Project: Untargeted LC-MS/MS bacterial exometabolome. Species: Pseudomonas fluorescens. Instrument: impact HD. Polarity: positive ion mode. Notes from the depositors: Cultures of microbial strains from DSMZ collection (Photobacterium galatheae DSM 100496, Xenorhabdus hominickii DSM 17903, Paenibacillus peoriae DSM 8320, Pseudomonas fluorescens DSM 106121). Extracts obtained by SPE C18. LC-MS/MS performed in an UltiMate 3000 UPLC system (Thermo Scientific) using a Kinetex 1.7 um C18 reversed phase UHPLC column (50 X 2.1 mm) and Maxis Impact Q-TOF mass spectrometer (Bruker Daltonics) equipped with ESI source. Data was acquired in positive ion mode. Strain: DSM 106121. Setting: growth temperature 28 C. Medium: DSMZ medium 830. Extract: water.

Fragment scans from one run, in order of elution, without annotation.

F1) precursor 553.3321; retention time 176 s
strong (>30%): 229.1308
medium (5-30%): 70.0115 183.1222 211.1159 212.0790 213.0619 325.1698 327.1621 440.2458 553.3309

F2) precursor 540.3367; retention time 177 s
strong (>30%): 183.1187 211.1178 427.2468
medium (5-30%): 70.0135 126.0153 233.1283 308.1801 330.1884 331.1877 428.2499

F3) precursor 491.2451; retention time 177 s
strong (>30%): 120.0403 199.0803 227.0789 229.0939 344.1685
medium (5-30%): 70.0131 183.0835 217.1086 245.1051 491.2464

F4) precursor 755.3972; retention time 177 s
strong (>30%): 212.0771 229.1310 440.2433
medium (5-30%): 184.0783 213.0803 230.1337 316.1357 343.1823 441.2460 527.2411

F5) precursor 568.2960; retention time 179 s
strong (>30%): 169.1017 197.1006 328.2088 338.1204
medium (5-30%): 70.0130 170.1052 231.1468 241.0597 329.2109 409.1992

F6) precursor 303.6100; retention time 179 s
strong (>30%): 83.9959 157.9781 175.9927 241.0274 257.0947 269.0242 287.0369 289.0889 297.0243
medium (5-30%): 169.1024

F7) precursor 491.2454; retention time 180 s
strong (>30%): 120.0401 199.0801 217.1088 227.0799 229.0951 344.1685
medium (5-30%): 70.0143 245.1067 247.1065 491.2489

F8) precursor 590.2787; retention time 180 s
strong (>30%): 477.1892 590.2787
medium (5-30%): 169.1021 197.1007 237.0975 328.2091 350.1918 378.1162 478.1942 493.1553

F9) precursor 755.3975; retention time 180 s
strong (>30%): 212.0767 229.1317 440.2415
medium (5-30%): 86.0490 184.0765 230.0893 316.1328 328.2098 441.2430 606.2452

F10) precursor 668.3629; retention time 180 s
strong (>30%): 212.0772 229.1306 440.2432
medium (5-30%): 70.0136 169.1021 184.0798 230.1349 326.1555 441.2493 606.2443

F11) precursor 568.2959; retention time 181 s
strong (>30%): 169.1019 197.1008 328.2087 338.1213
medium (5-30%): 70.0131 170.1047 231.1469 241.0593 339.1241 409.1989

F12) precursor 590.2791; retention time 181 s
strong (>30%): 477.1884 590.2778
medium (5-30%): 169.1030 217.1079 227.0784 237.0965 344.1694 350.1929 378.1166 478.1931

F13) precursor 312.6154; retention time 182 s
strong (>30%): 104.9893 149.0255
medium (5-30%): 83.9961 98.9289 110.0297 116.9438 144.0097 176.9599 194.9740 238.9833

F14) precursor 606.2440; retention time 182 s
strong (>30%): 493.1560 606.2417
medium (5-30%): 86.0482 144.0042 228.0708 229.1269 315.0334 393.0972 447.1477 465.1553

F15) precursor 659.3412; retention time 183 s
strong (>30%): 169.0653 227.0785 344.1684 659.3423
medium (5-30%): 120.0404 141.0658 199.0804 229.0940 345.1717 491.2446

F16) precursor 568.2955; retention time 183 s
strong (>30%): 169.1017 197.0993
medium (5-30%): 70.0126 141.0667 186.0942 284.1060 312.1386 328.2093 338.1205 409.2000

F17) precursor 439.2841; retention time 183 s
strong (>30%): 183.1198 211.1183
medium (5-30%): 70.0128 86.0486 116.0294 184.1234 212.1207 229.1301 324.2142 326.1898

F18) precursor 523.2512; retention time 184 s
strong (>30%): 116.0296 120.0407 136.0385 217.1082 233.1054 245.1050 261.1043 263.1175
medium (5-30%): 360.1799 408.1859

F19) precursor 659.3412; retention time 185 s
strong (>30%): 169.0655 227.0791 344.1682 659.3412
medium (5-30%): 120.0400 141.0654 199.0797 229.0945 345.1717 491.2454

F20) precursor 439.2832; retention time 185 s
strong (>30%): 183.1195 211.1179
medium (5-30%): 70.0131 86.0484 116.0288 184.1221 212.1197 229.1303 324.2151 326.1916

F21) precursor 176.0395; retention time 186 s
strong (>30%): 130.0264
medium (5-30%): 98.9305 103.0105 116.9453 131.0296
weak (<5%): 118.0194 134.9595 150.9347

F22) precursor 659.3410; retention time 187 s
strong (>30%): 169.0652 227.0782 344.1684 659.3427
medium (5-30%): 120.0407 141.0657 199.0795 229.0937 345.1724 491.2440

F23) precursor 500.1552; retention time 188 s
strong (>30%): 184.0466 229.0738
medium (5-30%): 183.0621 230.0771 263.1077 307.1033 380.1240 424.1154 453.1566 454.1568

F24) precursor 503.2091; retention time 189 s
strong (>30%): 184.0450 229.0741
medium (5-30%): 120.0400 130.0263 183.0628 185.0487 188.0419 230.0784 263.1096 475.2104

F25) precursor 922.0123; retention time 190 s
strong (>30%): 922.0158
medium (5-30%): 230.0895
weak (<5%): 129.0636 186.0983 201.0955 329.1666 344.1671 588.2923 589.3088 920.4835

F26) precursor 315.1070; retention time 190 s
strong (>30%): 104.9906 149.0252
medium (5-30%): 98.9303 105.9949 116.9428 134.9585 150.0262 194.9717
weak (<5%): 176.9589 196.9840

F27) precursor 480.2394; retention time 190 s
strong (>30%): 109.0336 181.1047 208.1183 209.1018 227.0781 236.1171 338.1559
medium (5-30%): 102.0112 116.0287 153.1041

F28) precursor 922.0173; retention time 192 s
strong (>30%): 922.0173
medium (5-30%): 230.0886
weak (<5%): 213.0593 226.0995 229.1276 231.0932 253.0744 344.1729 418.1566 789.9875

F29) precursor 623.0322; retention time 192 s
strong (>30%): 477.9846 540.0028 558.0153 623.0327
medium (5-30%): 331.9384 393.9600 413.9680 415.9634 455.9809 475.9890

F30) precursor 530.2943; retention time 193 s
strong (>30%): 127.0478 155.0476 229.1306
medium (5-30%): 70.0135 120.0399 156.0506 230.1344 274.1345 284.1200
weak (<5%): 302.1322

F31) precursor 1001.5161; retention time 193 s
strong (>30%): 1001.5197
medium (5-30%): 230.0910 261.1053 337.2078 365.2069 366.2064 594.3195 595.3279 741.3802 772.3890

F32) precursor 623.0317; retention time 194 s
strong (>30%): 477.9832 540.0031 558.0137 623.0319
medium (5-30%): 331.9395 393.9604 413.9675 415.9646 455.9797 475.9875

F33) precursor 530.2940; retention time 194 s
strong (>30%): 127.0472 155.0475 229.1308
medium (5-30%): 70.0127 120.0399 230.1344 274.1293 284.1226
weak (<5%): 144.0084 156.0491

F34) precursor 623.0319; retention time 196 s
strong (>30%): 477.9832 540.0031 623.0317
medium (5-30%): 393.9602 413.9691 415.9635 455.9810 475.9875 541.0073 558.0142

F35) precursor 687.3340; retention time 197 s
strong (>30%): 229.1316
medium (5-30%): 171.0460 212.0755 217.0568 230.1310 245.0949 310.1255 440.2419 441.2464 534.2231

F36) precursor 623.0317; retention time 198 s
strong (>30%): 477.9832 540.0031 623.0316
medium (5-30%): 393.9608 413.9672 415.9625 455.9818 475.9860 541.0054 558.0148

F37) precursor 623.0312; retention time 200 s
strong (>30%): 477.9838 540.0025 558.0138 623.0317
medium (5-30%): 393.9599 413.9665 415.9647 455.9801 475.9871 541.0056

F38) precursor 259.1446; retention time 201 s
strong (>30%): 98.9304 116.9446 134.9576
medium (5-30%): 101.9059 110.0290 119.9196 152.9741 158.9610 176.9770 179.9324

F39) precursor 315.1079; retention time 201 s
strong (>30%): 104.9893 149.0244
medium (5-30%): 84.0321 98.9309 105.9930 116.9439 150.0286 194.9707 212.9872 292.9660

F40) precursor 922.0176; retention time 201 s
strong (>30%): 922.0150
medium (5-30%): 230.0894
weak (<5%): 186.0947 226.0938 231.0904 700.0329 790.0019

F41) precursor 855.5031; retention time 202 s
strong (>30%): 360.1788 397.2340 496.3098
medium (5-30%): 197.1022 263.1191 296.1792 298.1589 361.1837 497.3073 855.4973

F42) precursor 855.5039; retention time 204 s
strong (>30%): 360.1790 496.3053
medium (5-30%): 199.0800 263.1150 298.1596 361.1846 397.2321 398.2365 497.3107 855.5038

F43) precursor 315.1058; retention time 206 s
strong (>30%): 104.9901 149.0248
medium (5-30%): 98.9315 116.9461 134.9640 150.0279 194.9735 212.9856
weak (<5%): 101.9048 176.9573

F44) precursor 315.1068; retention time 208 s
strong (>30%): 104.9898 149.0248
medium (5-30%): 98.9295 110.0288 116.9462 150.0293 194.9722 212.9872 292.9702
weak (<5%): 144.0109

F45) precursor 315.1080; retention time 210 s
strong (>30%): 104.9891 149.0241
medium (5-30%): 98.9313 112.0477 116.9448 150.0275 152.9704 176.9581 194.9703 292.9685

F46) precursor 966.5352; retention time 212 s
strong (>30%): 360.1796
medium (5-30%): 263.1227 361.1823 362.1827 409.1997 508.2697 509.2822 607.3452
weak (<5%): 230.0858 608.3423

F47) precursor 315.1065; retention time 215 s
strong (>30%): 104.9900 149.0245
medium (5-30%): 98.9308 134.9600 150.0296 176.9589 194.9696 212.9853
weak (<5%): 110.0299 116.9450

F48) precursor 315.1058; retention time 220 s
strong (>30%): 104.9902 149.0245
medium (5-30%): 98.9315 116.9439 129.0640 150.0298 176.9590 194.9713 212.9857 292.9691

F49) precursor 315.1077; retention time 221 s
strong (>30%): 104.9901 149.0244
medium (5-30%): 98.9290 134.9593 150.0271 194.9714
weak (<5%): 176.9585 197.9482 212.9861 292.9600

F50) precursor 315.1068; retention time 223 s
strong (>30%): 104.9898 149.0255
medium (5-30%): 98.9288 134.9591 150.0275 176.9589 194.9749 215.9568
weak (<5%): 116.9436 152.9726

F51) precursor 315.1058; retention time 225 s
strong (>30%): 104.9897 149.0254
medium (5-30%): 98.9303 116.9455 134.9600 150.0303 176.9577 292.9747
weak (<5%): 70.0141 194.9721

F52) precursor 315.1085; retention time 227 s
strong (>30%): 104.9901 149.0242
medium (5-30%): 81.0209 98.9304 110.0286 116.9465 150.0279 176.9603 194.9713 292.9697

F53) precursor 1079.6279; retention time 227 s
strong (>30%): 473.2694
medium (5-30%): 409.1964 410.2037 474.2784 475.2727 508.2688 572.3470 607.3448 608.3478
weak (<5%): 509.2696

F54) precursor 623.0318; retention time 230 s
strong (>30%): 477.9828 540.0023 623.0315
medium (5-30%): 393.9586 413.9675 415.9623 455.9789 475.9868 541.0027 558.0139

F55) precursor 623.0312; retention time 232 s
strong (>30%): 540.0023 623.0323
medium (5-30%): 331.9396 393.9606 413.9669 415.9631 455.9811 475.9883 477.9833 558.0142

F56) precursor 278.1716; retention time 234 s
strong (>30%): 91.0076 105.0262 117.0287 155.0515 179.0548 191.0569 205.0737 218.0837 233.1087 278.1715

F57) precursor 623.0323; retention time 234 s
strong (>30%): 477.9839 540.0026 558.0132 623.0324
medium (5-30%): 331.9399 393.9607 413.9680 415.9625 455.9813 475.9880

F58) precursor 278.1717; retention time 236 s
strong (>30%): 91.0075 105.0264 117.0288 155.0515 179.0549 191.0568 205.0739 218.0837 233.1089 278.1710

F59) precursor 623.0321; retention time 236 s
strong (>30%): 477.9828 540.0029 623.0319
medium (5-30%): 393.9600 413.9681 415.9632 455.9814 475.9863 541.0052 558.0135

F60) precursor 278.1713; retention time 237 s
strong (>30%): 91.0073 105.0264 117.0287 155.0519 191.0566 203.0588 205.0741 218.0835 233.1093 278.1717
